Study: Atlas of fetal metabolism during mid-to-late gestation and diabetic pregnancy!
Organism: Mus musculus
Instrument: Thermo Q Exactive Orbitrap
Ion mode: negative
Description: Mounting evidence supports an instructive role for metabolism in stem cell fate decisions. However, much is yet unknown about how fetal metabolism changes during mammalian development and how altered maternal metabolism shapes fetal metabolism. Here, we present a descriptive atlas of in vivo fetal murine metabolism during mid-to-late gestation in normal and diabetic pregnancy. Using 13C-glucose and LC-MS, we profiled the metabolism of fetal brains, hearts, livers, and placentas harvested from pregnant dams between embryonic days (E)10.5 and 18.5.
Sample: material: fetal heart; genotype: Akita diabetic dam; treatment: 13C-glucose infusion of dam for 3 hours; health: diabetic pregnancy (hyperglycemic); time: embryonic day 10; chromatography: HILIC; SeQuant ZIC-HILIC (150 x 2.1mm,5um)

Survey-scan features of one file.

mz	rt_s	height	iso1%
105.9958	581	1.4e4	-
152.0014	584	2.2e5	-
402.9952	584	1.8e5	21
263.4757	584	1.5e5	27
201.9811	584	1.1e5	-
603.9659	584	1.0e5	-
426.0231	584	9.2e4	-
197.0199	584	6.7e4	-
723.9147	584	5.0e4	-
203.0192	584	5.0e4	-
182.9308	584	4.4e4	-
95.0239	584	4.4e4	-
232.9024	584	4.3e4	-
625.9352	584	4.2e4	-
358.8872	584	3.9e4	-
228.9966	584	3.0e4	-
280.9101	584	2.6e4	-
371.9466	584	2.6e4	-
231.0872	584	2.4e4	-
434.8515	584	2.2e4	-
527.9572	587	2.9e5	25
154.9977	587	7.4e4	-
460.0279	587	6.8e4	-
415.0763	587	6.4e4	-
182.8962	587	6.2e4	-
536.0691	587	6.1e4	-
182.0205	587	5.7e4	-
319.0437	587	5.6e4	-
138.0300	587	5.3e4	-
425.0811	587	4.9e4	-
625.9469	587	3.8e4	-
365.0610	587	3.5e4	-
332.8907	587	2.7e4	-
388.9660	587	2.7e4	-
641.9142	587	1.8e4	-
309.0615	587	1.4e4	-
198.9880	591	2.4e5	8
132.0293	591	1.6e5	-
176.0388	591	1.5e5	-
317.0992	591	8.7e4	-
273.0134	591	7.1e4	-
177.0424	591	6.4e4	-
467.0447	591	5.3e4	-
135.0464	591	3.7e4	-
210.0042	591	3.2e4	-
164.9855	591	3.0e4	-
310.9887	591	2.5e4	-
647.9158	591	2.3e4	-
745.8952	591	1.8e4	-
374.8462	591	1.5e4	-
363.0200	594	1.3e5	-
360.0098	594	1.2e5	-
314.8805	594	1.1e5	-
454.9767	594	1.1e5	22
378.9816	594	8.8e4	-
416.9666	594	7.7e4	-
476.9590	594	5.6e4	-
215.0559	594	5.2e4	-
393.0081	594	4.9e4	-
272.9243	594	4.6e4	-
574.9370	594	3.6e4	-
282.9627	594	3.5e4	-
742.0692	594	3.5e4	-
222.0077	594	2.6e4	-
362.0158	594	2.4e4	-
281.0047	594	2.3e4	-
496.9325	594	2.2e4	-
457.9865	594	2.2e4	-
134.0360	594	2.1e4	-
251.0410	594	1.9e4	-
185.0812	594	1.6e4	-
127.0755	594	1.5e4	-
179.0201	594	1.5e4	-
184.9849	597	2.5e5	11
155.0090	597	7.8e4	-
187.9952	597	7.1e4	-
241.0597	597	5.1e4	-
160.9613	597	3.8e4	-
337.0002	597	3.3e4	-
230.9967	597	3.3e4	-
262.9634	597	2.9e4	-
512.1124	597	2.3e4	-
381.9919	597	1.8e4	-
225.0151	601	1.1e5	-
274.1414	601	1.0e5	-
285.0732	601	9.2e4	-
201.1354	601	8.8e4	-
152.9262	601	8.3e4	-
349.0545	601	6.9e4	-
180.9515	601	4.8e4	-
216.9158	601	4.2e4	-
461.0283	601	3.9e4	-
181.0251	601	3.7e4	-
302.1474	601	3.5e4	-
223.0242	601	3.4e4	-
212.0198	601	3.1e4	-
151.0388	601	2.5e4	-
94.9692	601	2.0e4	-
206.0205	601	1.8e4	-
350.9014	601	1.8e4	-
326.9810	604	1.9e5	-
154.9743	604	1.3e5	-
336.8877	604	8.6e4	-
209.0201	604	7.6e4	-
238.9105	604	7.1e4	-
118.9976	604	6.9e4	-
136.0144	604	5.7e4	-
208.0246	604	5.0e4	-
281.0706	604	4.9e4	-
149.0082	604	4.4e4	-
165.0298	604	3.5e4	-
111.0189	604	3.5e4	-
224.0198	604	3.4e4	-
294.9060	604	3.1e4	-
424.9585	604	3.1e4	-
311.0624	604	2.8e4	-
232.9525	604	2.7e4	-
270.9352	604	2.6e4	-
456.8470	604	2.1e4	-
358.8696	604	2.0e4	-
335.1016	604	1.7e4	-
114.0187	604	1.3e4	-
252.9245	608	2.3e5	-
308.0578	608	1.6e5	-
234.9138	608	7.7e4	-
330.9019	608	7.6e4	16
192.9191	608	6.6e4	-
312.8914	608	5.9e4	-
276.8955	608	4.8e4	-
194.9057	608	4.3e4	-
222.9996	608	3.3e4	-
238.8981	608	3.2e4	-
428.0166	608	3.1e4	-
175.9459	608	3.1e4	-
402.0113	608	3.1e4	-
356.8984	608	3.0e4	-
213.0151	608	2.9e4	-
316.8882	608	2.6e4	-
144.0293	608	2.5e4	-
253.9239	608	2.3e4	-
396.8544	608	2.2e4	-
236.8739	608	2.1e4	-
260.9104	608	1.9e4	-
145.0133	608	1.7e4	-
300.9028	608	1.6e4	-
184.0608	608	1.4e4	-
278.8909	608	1.4e4	-
330.0397	608	1.4e4	-
230.9051	608	1.3e4	-
316.8763	608	1.3e4	-
190.0353	611	3.1e5	-
146.0450	611	2.9e5	-
118.9505	611	1.9e5	-
271.0576	611	1.6e5	-
182.0091	611	1.6e5	-
387.0453	611	1.5e5	-
288.0842	611	1.2e5	-
158.9433	611	1.2e5	-
136.9612	611	1.1e5	-
172.9574	611	1.1e5	-
307.1516	611	7.8e4	-
136.9487	611	6.8e4	-
196.9287	611	6.2e4	-
224.9157	611	5.6e4	-
220.8996	611	5.1e4	-
286.0136	611	4.6e4	-
217.0716	611	4.5e4	-
260.8926	611	4.5e4	-
183.0317	611	4.0e4	-
254.8757	611	3.7e4	-
278.9209	611	3.0e4	-
174.9173	611	3.0e4	-
184.8938	611	2.8e4	-
134.9246	611	2.8e4	-
210.9916	611	2.7e4	-
245.0669	611	2.4e4	-
294.8684	611	2.1e4	-
247.0826	611	2.0e4	-
167.9435	611	2.0e4	-
259.0132	611	1.9e4	-
258.8918	611	1.8e4	-
236.9216	611	1.7e4	-
254.9201	611	1.7e4	-
180.0044	611	1.7e4	-
96.9835	611	1.7e4	-
276.8667	611	1.6e4	-
219.0145	611	1.6e4	-
240.8899	611	1.6e4	-
249.0155	611	1.6e4	-
249.9998	611	1.6e4	-
274.9068	611	1.5e4	-
380.8693	611	1.5e4	-
222.9149	611	1.5e4	-
307.9956	611	1.5e4	-
94.9548	611	1.5e4	-
154.9465	611	1.4e4	-
298.8778	611	1.3e4	-
192.0225	611	1.2e4	-
338.0668	615	1.6e5	-
182.8980	615	8.9e4	-
